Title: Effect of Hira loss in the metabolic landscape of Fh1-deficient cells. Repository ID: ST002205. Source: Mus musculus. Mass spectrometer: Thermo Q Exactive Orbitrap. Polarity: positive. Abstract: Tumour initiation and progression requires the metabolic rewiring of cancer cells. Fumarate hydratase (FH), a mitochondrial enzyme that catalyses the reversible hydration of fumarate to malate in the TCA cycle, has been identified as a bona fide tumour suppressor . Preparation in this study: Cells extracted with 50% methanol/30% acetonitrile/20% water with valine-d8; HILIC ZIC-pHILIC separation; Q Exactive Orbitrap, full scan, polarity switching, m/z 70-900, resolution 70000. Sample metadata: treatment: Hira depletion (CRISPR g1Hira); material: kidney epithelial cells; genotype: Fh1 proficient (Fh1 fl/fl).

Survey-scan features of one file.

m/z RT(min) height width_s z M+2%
166.053 4.55 5.3e5 17 - -
389.173 4.55 3.8e5 12 - -
115.021 4.55 3.2e5 12 - -
461.138 4.55 2.6e5 14 - -
245.149 4.55 2.4e5 9 - -
81.017 4.55 2.2e5 15 - -
102.055 4.57 2.6e6 16 - -
134.031 4.57 5.9e5 15 - -
270.148 4.57 5.6e5 12 - -
105.037 4.57 4.1e5 13 - -
227.114 4.57 2.5e5 8 - -
392.191 4.57 2.2e5 20 - -
476.059 4.59 6.1e5 16 - -
420.168 4.59 3.7e5 10 - -
462.226 4.59 2.8e5 14 - -
150.052 4.61 2.7e6 14 - -
150.050 4.61 1.1e6 13 - -
106.049 4.61 8.6e5 14 - -
87.026 4.61 7.3e5 16 - -
421.199 4.61 4.2e5 16 - -
170.117 4.61 3.4e5 6 - -
227.064 4.61 3.2e5 10 - -
194.048 4.61 2.8e5 14 - -
354.133 4.61 2.5e5 12 - -
532.268 4.63 2.3e6 15 - -
212.103 4.63 2.1e6 93 - -
213.094 4.63 1.3e6 142 - -
396.168 4.63 7.4e5 58 - -
150.070 4.63 5.0e5 12 - -
133.026 4.63 4.9e5 12 - -
246.108 4.63 4.5e5 20 - -
148.043 4.63 4.4e5 19 - -
198.089 4.63 3.7e5 52 - -
253.179 4.63 2.7e5 31 - -
446.167 4.65 4.4e5 70 - -
538.163 4.65 3.2e5 7 - -
615.260 4.65 2.4e5 7 - -
478.055 4.67 6.5e5 17 - -
339.620 4.67 4.6e5 10 - -
445.665 4.67 2.3e5 10 - -
205.082 4.69 5.5e5 24 - -
480.052 4.69 2.7e5 15 - -
406.189 4.69 2.1e5 36 - -
79.021 4.71 2.3e6 16 - -
482.405 4.71 2.3e5 13 - -
139.050 4.73 1.4e6 10 - -
90.091 4.75 1.7e6 49 - -
136.043 4.75 2.6e5 6 - -
98.984 4.77 4.1e5 10 - -
112.076 4.79 3.0e5 29 - -
224.185 4.79 3.0e5 7 - -
214.099 4.80 2.4e6 187 - -
212.084 4.80 1.9e6 82 - -
213.123 4.80 1.9e6 81 1 -
114.091 4.80 1.5e6 93 1 -
146.980 4.80 1.4e6 53 - -
190.107 4.80 9.6e5 91 - -
149.023 4.80 8.4e5 14 - -
157.170 4.80 6.3e5 76 - -
138.055 4.80 6.1e5 12 - -
119.016 4.80 5.6e5 14 - -
142.086 4.80 5.5e5 61 - -
276.196 4.80 5.4e5 75 - -
195.123 4.80 5.4e5 21 - -
190.117 4.80 5.2e5 16 - -
114.066 4.80 5.2e5 105 - -
151.123 4.80 4.9e5 49 - -
205.086 4.80 4.6e5 6 - -
190.957 4.80 4.4e5 55 - -
158.154 4.80 4.2e5 50 - -
190.097 4.80 4.2e5 48 - -
244.118 4.80 4.2e5 21 - -
226.107 4.80 4.1e5 82 - -
146.027 4.80 4.1e5 15 - -
168.113 4.80 4.0e5 47 - -
217.107 4.80 3.8e5 57 - -
177.054 4.80 3.8e5 44 - -
170.060 4.80 3.5e5 9 - -
127.087 4.80 3.4e5 7 - -
207.103 4.80 3.4e5 5 - -
156.138 4.80 3.1e5 54 - -
161.092 4.80 3.0e5 5 - -
141.066 4.80 2.8e5 10 - -
169.097 4.80 2.7e5 7 - -
188.176 4.80 2.6e5 9 - -
275.258 4.80 2.5e5 16 - -
218.102 4.80 2.5e5 50 - -
183.101 4.80 2.3e5 8 - -
227.079 4.80 2.3e5 13 - -
240.170 4.80 2.3e5 13 - -
228.195 4.80 2.3e5 37 - -
139.015 4.80 2.2e5 6 - -
186.112 4.80 2.2e5 6 - -
137.115 4.80 2.2e5 12 - -
190.050 4.80 2.1e5 11 - -
88.076 4.82 1.7e6 27 - -
159.092 4.82 1.1e6 16 - -
118.065 4.82 6.2e5 20 - -
177.069 4.82 4.7e5 18 - -
353.206 4.82 4.1e5 60 - -
